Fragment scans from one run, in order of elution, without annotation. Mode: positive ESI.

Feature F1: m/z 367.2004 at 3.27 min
105.0318 3
105.0726 5
118.0814 4
135.1247 4
147.0838 4
165.0975 4
185.0779 4
186.1126 5
187.0658 4
195.0973 6
199.0788 4
199.1069 4
205.1244 4
207.1396 4
208.1137 4
209.1130 4
216.1226 4
234.1036 4
235.0597 4
251.1243 19
252.1285 4
257.1427 4
262.0695 4
265.0972 4
267.1502 4
267.2705 5
277.1436 4
287.1384 5
291.1140 4
291.1534 7
309.1660 14
329.2562 4
333.0927 5
334.2463 4
365.1349 100
365.1887 13

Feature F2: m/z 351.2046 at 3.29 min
105.0298 62
117.0531 53
143.1087 36
147.0792 42
157.0988 40
159.0861 47
168.0639 40
171.0983 44
181.0724 38
183.0953 51
185.1266 38
193.0850 47
199.0704 36
200.0759 42
205.0817 38
205.1586 38
209.0670 49
212.1224 40
225.0964 38
232.0820 47
235.0938 96
247.0512 40
265.1166 36
266.1536 36
267.1048 36
291.0835 42
293.1429 67
307.1465 47
313.1869 44
319.0939 40
329.0903 47
333.1604 44
333.1940 62
334.1967 44
349.1520 100
349.1972 60

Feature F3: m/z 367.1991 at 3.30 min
94.0373 4
106.0715 4
115.0541 4
145.0704 4
173.0961 4
175.1109 4
178.0832 4
179.0742 5
191.0735 5
199.0592 4
205.0732 4
207.0967 4
212.0356 4
213.1633 4
230.0417 7
232.0911 5
243.0960 4
247.0855 4
251.0925 5
251.1221 17
252.1262 7
253.0496 5
259.2480 4
262.0667 5
269.0807 4
271.0804 4
277.0079 5
289.1736 4
305.1084 4
305.1696 5
309.1613 21
310.1673 10
333.2039 5
349.1944 8
365.1346 100
365.1924 17

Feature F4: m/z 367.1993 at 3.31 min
103.0566 5
109.1015 5
121.0685 5
121.0991 4
163.0730 6
165.1001 6
167.0679 6
173.1275 5
175.1108 5
181.9912 6
191.1010 4
222.0315 5
227.1413 5
230.1597 6
233.0765 5
241.0753 5
251.0852 4
251.1231 27
251.1807 5
252.0606 5
252.1255 6
254.1419 6
255.1508 4
275.1315 5
283.0357 4
287.0542 6
289.1837 5
293.0775 5
307.1086 4
309.1701 16
322.1019 5
324.1176 5
347.1894 7
349.1704 5
365.1341 100
365.1889 18

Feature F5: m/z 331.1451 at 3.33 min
95.0523 10
102.0439 6
105.0345 53
107.0490 8
107.0855 6
137.0566 16
149.0161 7
149.0587 100
150.0634 18
151.0718 14
167.0721 6
167.1407 18
178.0752 12
190.1403 9
198.0647 7
201.1714 7
213.1104 13
221.0558 7
225.0845 11
225.1053 7
226.0938 11
277.1796 14
279.1430 12
279.1894 9
281.0749 10
285.1080 20
287.1321 12
288.1298 13
291.1140 10
295.1903 11
297.1654 10
307.1402 12
313.1353 8
315.1294 7
325.1513 10
329.0976 8

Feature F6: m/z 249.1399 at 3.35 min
89.0389 36
98.0962 39
99.0417 38
109.0988 39
120.0883 41
121.0620 39
123.0785 41
125.0983 34
126.0630 34
135.1155 34
143.0373 39
144.0473 36
146.0707 39
155.0645 34
155.1091 38
159.0862 38
173.1380 46
175.0714 34
176.0842 41
177.0896 38
186.0828 50
187.0061 38
187.0741 73
202.0720 36
203.0567 46
210.0370 39
227.0695 38
230.0451 59
231.0987 75
232.0696 36
232.1661 36
233.0887 38
233.1525 48
241.1371 45
247.0887 38
247.1304 100

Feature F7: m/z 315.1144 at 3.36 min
105.0326 21
106.0342 6
107.0495 10
115.0539 7
128.0616 4
129.0701 5
131.0458 6
132.0581 5
149.0590 39
161.0950 8
181.0698 4
187.1140 5
194.0698 4
199.0750 10
201.1150 4
211.0735 30
212.0812 5
213.0926 5
221.0560 5
223.0772 10
225.0920 11
226.0932 5
237.0883 8
241.0583 5
241.0821 7
251.1003 6
253.1296 4
255.1032 7
273.0710 6
279.1367 100
280.1411 27
281.1390 5
286.1119 4
297.1536 9
298.1495 8
313.1615 7

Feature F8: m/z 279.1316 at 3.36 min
95.0891 26
107.0492 24
111.0826 24
115.0554 63
118.0144 24
132.0528 23
135.0762 39
141.1107 23
145.0669 51
146.0707 25
159.0768 35
165.0695 26
169.0680 23
176.0819 42
183.1330 26
191.0626 24
193.0795 25
200.0816 27
209.1562 24
211.0740 100
213.0877 23
218.0766 25
225.0885 96
232.0872 35
232.1673 37
233.1707 25
235.1360 25
237.0871 61
238.0968 32
238.1700 25
245.1113 36
261.1048 24
262.1448 50
263.1147 40
268.0772 26
277.1039 97

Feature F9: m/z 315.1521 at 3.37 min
91.0537 5
103.0566 6
105.0330 23
107.0477 20
109.0662 5
115.0519 8
116.1300 5
131.0440 8
133.0663 9
141.0683 12
143.0846 6
149.0595 92
150.0633 8
151.0381 5
161.0599 5
165.0669 8
166.0774 5
170.0726 6
181.0591 9
190.0744 7
211.0739 40
212.0817 8
225.0894 16
237.0906 11
238.0917 8
241.0829 14
249.1839 7
253.1185 7
261.1223 8
273.1499 7
279.1374 100
280.1416 23
294.1649 5
297.1475 9
304.1160 6
313.1602 6

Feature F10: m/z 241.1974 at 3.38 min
95.0836 100
105.0338 63
109.1057 38
113.0610 59
118.0705 38
121.0663 34
123.0497 34
123.1172 50
124.1195 35
140.1440 74
141.9882 37
143.1070 35
157.0862 38
163.0754 96
181.0938 37
199.1012 35
202.0210 38
202.1171 35
203.0631 47
205.0886 47
207.1424 57
208.0849 46
209.0718 47
210.0944 40
211.0754 37
219.0582 43
220.0817 35
223.0946 54
223.1270 54
225.1073 60
225.1430 50
226.1863 37
237.0696 37
237.1462 35
239.1221 90
239.1597 54

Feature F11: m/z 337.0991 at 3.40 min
102.0961 4
107.0834 5
117.0681 3
121.0269 4
121.0641 4
133.0986 3
145.0703 4
151.0700 3
183.0925 4
187.0250 4
205.1243 3
211.1245 3
215.1941 3
218.0706 3
223.0933 4
227.1412 3
235.0932 4
237.1156 3
243.0859 3
248.1398 3
249.0080 3
250.1451 3
251.1523 3
257.2478 3
263.1519 3
266.0724 3
271.1654 3
286.2227 3
311.1880 3
317.1742 4
320.1210 3
322.2196 3
335.1138 4
335.1436 8
335.1809 15
337.1038 100

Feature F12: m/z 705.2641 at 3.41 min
107.0463 5
109.0634 6
117.0694 5
121.0663 6
131.0477 5
133.1009 13
137.0596 18
140.0465 6
143.0491 5
145.0656 5
149.0581 6
153.0610 6
169.0861 5
181.0488 100
182.0545 12
187.1011 6
199.0598 12
239.1774 5
245.1578 6
306.7497 6
319.1932 7
325.0924 8
327.1579 7
343.1008 22
344.1072 8
351.1848 7
363.2171 10
365.1356 10
383.2239 6
385.2583 6
391.2097 12
530.1091 6
578.0677 6
627.5698 6
628.0480 6
687.3942 7

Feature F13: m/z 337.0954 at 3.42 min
110.1020 16
115.0740 18
134.0269 17
137.0917 20
171.1112 17
186.1316 15
196.0384 18
199.0732 18
201.1263 15
202.0748 15
203.1530 15
206.1080 15
207.0080 16
221.0737 20
221.1496 15
222.0671 20
223.0518 15
225.1232 15
226.1536 16
229.9817 21
237.0667 15
246.1021 16
250.1011 17
257.0247 16
257.1555 17
257.1841 19
275.1744 17
279.1694 18
283.0095 17
301.1864 18
313.0497 15
319.2253 15
321.1713 16
321.2100 17
322.2090 26
335.1830 100

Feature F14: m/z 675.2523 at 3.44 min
108.0401 7
109.0634 7
122.0373 11
126.0629 7
128.0620 7
131.0832 13
137.0589 19
141.0523 12
149.0896 8
151.0388 100
152.0406 13
163.0763 9
169.0485 23
180.9065 8
181.0490 79
182.0489 11
199.0639 10
253.1317 8
258.1478 7
269.1360 8
277.0682 10
295.1247 12
301.0655 7
313.0908 68
314.0954 15
317.1079 7
327.1608 10
331.1569 13
337.1008 14
343.1019 24
360.7066 7
365.1326 28
365.2313 7
556.3348 7
620.7003 7
648.3842 8

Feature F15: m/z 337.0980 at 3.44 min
105.0338 19
115.0547 20
119.0850 22
123.0775 26
128.1475 18
132.9655 18
151.1138 25
183.1248 24
188.1469 18
193.0987 19
193.1650 22
205.1983 19
209.0813 19
213.0557 25
217.1116 19
221.1081 23
236.1063 21
239.2312 16
240.0390 23
253.0494 20
259.1294 19
260.0648 18
275.0819 18
279.0347 16
285.0734 19
291.1715 23
295.0451 21
314.0775 22
317.1544 17
321.2210 19
335.1823 100

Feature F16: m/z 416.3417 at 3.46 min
91.0518 47
98.0981 53
107.0854 56
109.0654 60
123.0806 49
127.0761 51
137.0567 84
145.0463 51
149.1309 51
152.1175 58
178.0857 53
181.0402 100
203.1104 53
207.0623 60
211.0638 62
220.1689 51
227.1441 49
243.1261 56
245.1546 58
253.1840 53
260.0616 49
260.0840 49
263.0777 49
271.0540 56
293.2076 49
297.2151 56
308.0602 49
313.1198 60
333.2073 56
361.2300 69
364.1736 93
379.2416 73
381.2220 53
397.3752 51
402.1772 49
413.2571 53

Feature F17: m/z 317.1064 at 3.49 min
99.0456 7
105.0328 18
106.0357 11
116.9670 6
119.0837 6
137.0916 7
143.0681 7
143.1538 6
149.0582 100
150.0626 20
166.0901 7
175.0634 7
177.0888 7
194.9903 6
201.1036 6
215.0920 6
227.1292 6
229.0750 12
239.1066 8
249.1837 7
251.1018 9
256.1552 6
258.0648 7
259.9975 6
261.1786 6
269.1817 7
280.1550 8
281.1728 12
283.0830 8
285.1943 6
291.0325 7
293.0905 10
294.0794 7
306.6730 6
308.1720 6
317.1087 14

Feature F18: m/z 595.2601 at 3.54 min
105.0706 8
107.0495 32
131.0464 17
133.0498 18
159.0803 11
171.0880 13
173.0615 8
173.0909 8
184.0747 14
185.0959 7
187.1083 16
201.0135 7
259.0772 8
275.1349 7
279.1231 8
283.1665 25
295.1043 28
307.1678 100
308.1748 19
314.6912 8
325.1752 9
331.1679 9
332.1705 11
343.1817 9
349.1803 40
350.1793 8
361.1742 22
373.1781 14
374.1818 9
379.1855 11
392.1905 11
409.2005 21
433.2025 13
487.2069 10
593.1917 7
593.2222 9

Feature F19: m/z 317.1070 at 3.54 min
105.0337 25
107.0467 25
107.0825 6
109.0593 6
133.0615 11
143.0992 7
145.0154 7
146.0203 6
149.0591 100
150.0622 10
151.0699 6
177.0235 6
185.0358 7
188.0679 6
189.0125 6
205.0561 8
210.1523 6
212.0762 7
213.0588 6
217.0473 7
227.0635 6
231.0665 12
249.0289 7
251.0894 13
257.1970 8
263.1908 7
276.2309 6
279.1884 7
281.1683 6
283.1634 9
297.1490 7
298.1413 7
299.1483 10
301.0623 6
315.1775 11
315.3087 7

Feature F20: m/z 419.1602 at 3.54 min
91.0538 16
115.0512 27
117.0688 18
141.0716 9
145.0640 30
156.0563 13
167.0695 12
173.0595 19
187.0780 13
202.0648 12
203.0681 13
205.0851 100
215.0776 11
217.0842 42
218.0875 14
219.0990 17
221.0580 12
229.0511 10
235.0924 36
247.0968 18
265.1027 30
269.0812 17
299.0889 11
307.0867 11
317.1163 37
323.1230 10
330.1102 40
331.1153 14
345.1070 13
351.1235 10
383.1508 18
384.1484 18
401.1610 18
402.1515 9
417.1593 12
417.1877 18

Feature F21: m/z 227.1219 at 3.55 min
96.9633 9
105.0327 37
109.0982 11
121.1027 11
123.0817 16
125.0946 9
126.0407 9
127.0760 22
135.1179 35
136.0856 9
139.0728 9
141.0139 9
141.0894 11
145.1056 15
148.0356 9
149.0581 52
149.0946 13
149.1297 12
150.0598 15
151.1116 17
153.0916 11
163.1106 100
163.9411 12
164.1141 20
165.0695 9
167.1004 15
173.1333 14
176.0751 10
181.1237 18
191.1437 17
203.0708 13
207.1382 9
209.1138 31
209.1520 19
211.0909 13
212.0790 10

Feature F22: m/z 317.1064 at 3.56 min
105.0322 16
107.0476 7
109.0635 6
121.1035 6
133.0631 12
143.1087 6
149.0596 100
150.0612 16
155.1165 6
177.0909 11
182.1120 8
191.1055 9
192.1138 6
193.1182 6
209.1159 6
214.1223 7
221.1348 6
227.0604 6
227.1353 8
237.1065 8
237.1494 7
243.0953 7
246.1271 8
253.0859 9
257.0439 6
280.1371 6
281.1762 14
283.1859 9
297.1467 6
299.1440 11
299.1804 14
301.2072 7
302.0428 6
315.1523 6

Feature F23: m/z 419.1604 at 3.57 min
115.0545 6
116.0613 5
119.0852 4
129.0675 4
145.0637 18
155.0611 7
156.0585 5
161.0582 6
167.0690 26
173.0586 17
184.0523 7
190.0619 13
191.0731 5
202.0642 4
203.0691 8
205.0849 100
206.0879 18
208.0515 4
217.0848 45
218.0881 8
223.0927 10
229.0841 5
235.0953 40
236.0992 10
247.0943 8
249.0896 4
265.1059 30
266.1101 5
269.0757 5
330.1077 16
331.1160 17
343.1104 4
351.1182 13
383.1475 28
384.1536 7
401.1571 22

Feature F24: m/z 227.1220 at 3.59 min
101.0561 13
105.0337 21
106.0736 13
109.1008 24
121.0984 40
123.0795 20
127.0729 15
127.1110 13
133.0992 33
135.1156 81
136.1180 20
137.0624 12
138.0267 18
141.0681 13
141.0941 16
142.9731 15
145.0984 13
149.0581 85
150.0648 13
159.0760 13
163.1104 100
164.1138 24
167.1398 13
170.0595 14
181.1247 52
191.1453 13
191.9126 13
196.0941 16
204.0920 14
209.0833 26
209.1152 29
209.1559 18
210.1570 20
211.0995 17
215.1096 13
225.1098 25

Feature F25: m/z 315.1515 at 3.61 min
103.0546 7
105.0331 58
107.0478 50
107.0875 9
108.0530 8
115.0561 9
129.0606 9
133.0609 13
135.0716 7
139.1126 8
142.9921 9
147.0744 9
149.0592 100
149.0932 8
150.0621 15
159.0786 7
167.1090 9
177.0922 12
209.1129 8
209.1561 8
210.0599 8
221.1554 9
227.0244 8
229.0901 8
231.0563 8
235.1572 7
238.0932 13
241.1030 9
249.0488 8
251.0735 8
257.0980 9
268.0836 8
277.1232 8
277.1766 9
279.0632 9
296.2006 8

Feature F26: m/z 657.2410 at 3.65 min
105.0712 8
107.0471 13
129.0684 12
131.0497 8
131.0855 13
133.0640 10
149.0567 9
158.0621 9
181.0493 100
182.0535 14
194.0804 8
197.1172 9
199.0582 16
201.1262 10
258.1926 9
283.0865 10
293.1324 8
308.6644 11
321.1510 13
325.0954 8
339.1624 22
343.1000 65
364.1662 10
374.7169 10
385.8947 10
400.0471 9
401.1309 9
415.1350 21
433.1514 14
439.2539 9
451.1254 10
480.9601 12
485.7858 9
531.0526 10
619.3607 9
654.3228 10

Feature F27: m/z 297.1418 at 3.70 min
99.0779 14
128.0589 11
152.0594 12
153.0868 9
155.0570 9
155.1077 10
165.0691 14
166.0683 10
168.0574 8
181.0600 10
193.0877 10
195.0764 10
199.0728 17
202.0734 10
209.1147 10
210.0685 15
211.0719 27
213.0922 20
218.0665 10
219.0754 9
223.0756 15
225.0889 10
237.0907 45
238.0919 22
239.1066 8
239.2375 14
250.0958 9
251.1074 16
257.2453 83
258.2466 13
261.1291 13
262.1329 12
275.2549 31
279.1357 100
280.1423 27
295.1804 10

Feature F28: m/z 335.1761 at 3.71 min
106.0408 13
109.0260 9
115.0526 9
132.0570 8
142.0782 11
143.0634 9
143.1039 10
148.9174 9
149.0582 24
149.0800 9
150.0610 31
151.0405 8
153.0975 12
183.0710 9
195.0625 8
203.1076 8
204.0725 9
207.1482 12
209.0593 8
222.0848 10
243.1200 13
245.1267 8
250.0822 10
258.0810 17
271.1719 8
277.0984 16
281.1295 9
290.0802 11
293.0916 12
305.0458 9
316.1528 8
317.1399 11
319.1881 10
333.1104 10
333.1624 22
335.1809 100

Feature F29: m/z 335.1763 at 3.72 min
105.0013 40
105.0327 42
112.9913 33
126.9462 53
133.0826 33
144.0449 33
149.0589 56
150.0636 100
151.0685 37
155.1066 37
165.0618 37
167.0627 33
167.1039 35
172.1166 35
175.0293 33
185.1401 37
189.0862 40
189.1136 39
217.1175 54
220.1277 42
223.1201 40
238.1055 33
253.0559 37
263.0843 37
263.1972 37
275.1381 35
280.1870 42
292.0816 49
297.1438 35
298.1518 53
300.1831 44
304.0536 40
306.9483 42
316.1175 37
319.1937 44
333.1616 47

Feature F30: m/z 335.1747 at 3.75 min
105.0359 22
112.0801 24
125.0960 28
125.1293 29
137.0567 23
149.0603 74
150.0615 100
167.0710 24
173.1222 30
177.1345 30
178.1229 24
182.0636 33
185.0265 26
197.1507 23
199.1321 24
207.0852 30
209.1474 23
215.1416 23
222.0700 27
226.1655 29
243.0518 24
275.1157 27
279.1329 23
281.0428 23
288.1702 37
301.1173 31
303.1286 30
306.1441 23
309.0557 28
309.1606 23
313.1305 26
319.1115 23
329.1118 22
333.1651 48
333.1901 35
333.2317 22

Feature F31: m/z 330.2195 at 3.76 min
105.0322 26
107.0813 8
108.0876 8
109.0696 9
111.0797 8
119.0534 9
125.0579 16
131.0854 8
135.1125 8
149.0592 100
150.0624 9
174.0626 8
179.0740 9
187.1528 10
195.0791 10
197.1161 15
203.0820 10
203.1869 9
209.1167 53
217.1203 16
226.0966 9
231.1376 9
241.0936 8
245.1391 9
249.1554 9
251.1050 8
269.0545 8
273.0610 9
277.1803 20
279.1356 19
295.1877 66
296.1966 22
297.1490 13
299.0863 23
304.1193 10
312.1215 9

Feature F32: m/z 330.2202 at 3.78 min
105.0325 41
114.0971 7
123.1115 6
129.0639 6
137.0567 7
145.0967 7
146.1067 6
148.0888 7
148.1251 6
149.0594 100
149.0872 7
150.0640 12
159.1187 6
163.1137 7
165.0030 7
181.0858 6
181.1194 7
183.0791 7
185.0590 7
196.1108 7
200.1715 7
201.0642 8
209.1142 49
213.1139 7
215.1708 7
218.1235 7
234.0853 7
261.1465 8
275.1987 8
290.0803 7
293.1753 7
295.1874 62
296.1938 11
297.0841 7
297.1470 7
315.2662 8

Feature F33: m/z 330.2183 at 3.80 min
98.0706 9
105.0328 46
105.0685 9
121.1035 12
125.0581 8
129.0923 8
145.0632 8
148.1251 9
148.9732 9
149.0586 100
149.0962 17
150.0630 23
157.1037 7
171.1034 9
179.0688 8
181.1233 9
185.0563 7
209.1156 33
210.1196 14
211.9863 9
212.0471 8
214.1018 8
234.0184 7
237.1156 9
253.1318 7
259.1723 7
268.0674 8
273.1728 8
277.1779 11
277.2109 7
290.0803 8
295.1896 90
296.0810 8
299.1128 8
311.1810 7
313.1715 11

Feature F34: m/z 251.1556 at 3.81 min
89.0219 19
95.0852 21
107.0834 19
111.0804 25
118.0381 19
139.0352 17
139.1126 21
155.1387 22
155.9768 17
159.0885 28
160.9925 22
167.0832 19
171.0670 28
176.1146 18
189.0370 21
191.0322 20
191.1032 22
194.1265 22
195.0986 18
195.1236 18
203.0169 18
203.0714 19
205.0759 21
206.8392 24
211.9805 37
218.0530 18
223.0962 18
229.9974 24
231.1409 20
233.0036 18
233.1098 36
233.1559 18
234.1491 18
237.0359 18
244.1223 19
249.1438 100

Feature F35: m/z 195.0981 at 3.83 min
91.0555 13
97.9878 7
105.0327 100
106.0354 20
109.0239 6
109.1049 8
110.9757 5
120.0860 8
123.0421 14
123.1159 10
133.1029 7
135.1162 21
140.9500 7
169.9713 6
175.1488 22
176.1436 6
177.0919 12
181.0616 5
193.0905 6
193.1517 6

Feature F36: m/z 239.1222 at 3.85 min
105.0328 41
106.0377 4
153.0926 2
163.0094 2
163.0752 100
164.0763 12
172.9940 2
184.0380 2
185.0995 2
187.0522 2
195.0986 2
195.1264 4
210.1204 2
215.1445 2
216.0962 2
233.0370 2

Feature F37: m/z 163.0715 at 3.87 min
90.0227 5
103.0546 6
104.9768 5
105.0326 100
106.0352 11
115.0356 5
135.0410 4
143.0539 4
150.0648 5
151.0723 5
163.0749 71

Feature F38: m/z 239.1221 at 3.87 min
91.0532 2
105.0329 50
106.0367 9
121.0948 2
123.0409 2
135.0439 2
163.0744 100
164.0774 20
181.0858 2
206.1736 2
237.1432 2

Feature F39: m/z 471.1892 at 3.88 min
106.0367 8
106.0736 5
107.0456 6
108.0546 5
109.1029 5
128.0637 5
133.0645 9
137.0602 5
143.0572 5
147.0441 7
151.0761 7
157.0664 6
161.0683 6
162.0704 5
172.1114 5
175.0766 5
179.0859 7
191.0295 5
207.0799 8
211.0768 6
214.0553 6
215.0629 5
230.0812 5
233.0780 7
235.0735 13
236.0775 5
249.1230 6
261.1091 51
262.1134 7
278.1274 6
294.1307 5
309.1484 100
310.1510 30
311.1484 10
321.0858 5
389.2648 6

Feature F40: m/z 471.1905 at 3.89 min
105.0595 4
107.0505 8
115.0569 6
118.0705 5
126.9843 4
146.0298 5
160.0580 5
161.0627 5
162.0669 5
165.0694 4
169.0705 4
175.0713 4
180.0785 5
183.0817 4
187.0766 5
191.0899 5
193.1015 5
207.0765 6
209.1129 5
219.0317 4
223.0042 4
233.0786 16
234.0639 4
234.1035 5
235.0805 6
253.0843 8
261.1073 24
267.0990 5
267.1274 4
275.1314 5
277.1209 6
309.1472 100
310.1502 24
405.1693 5
469.2310 4
471.1909 5

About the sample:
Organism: Homo sapiens
Mass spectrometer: maXis
Material: skin swab
Dataset: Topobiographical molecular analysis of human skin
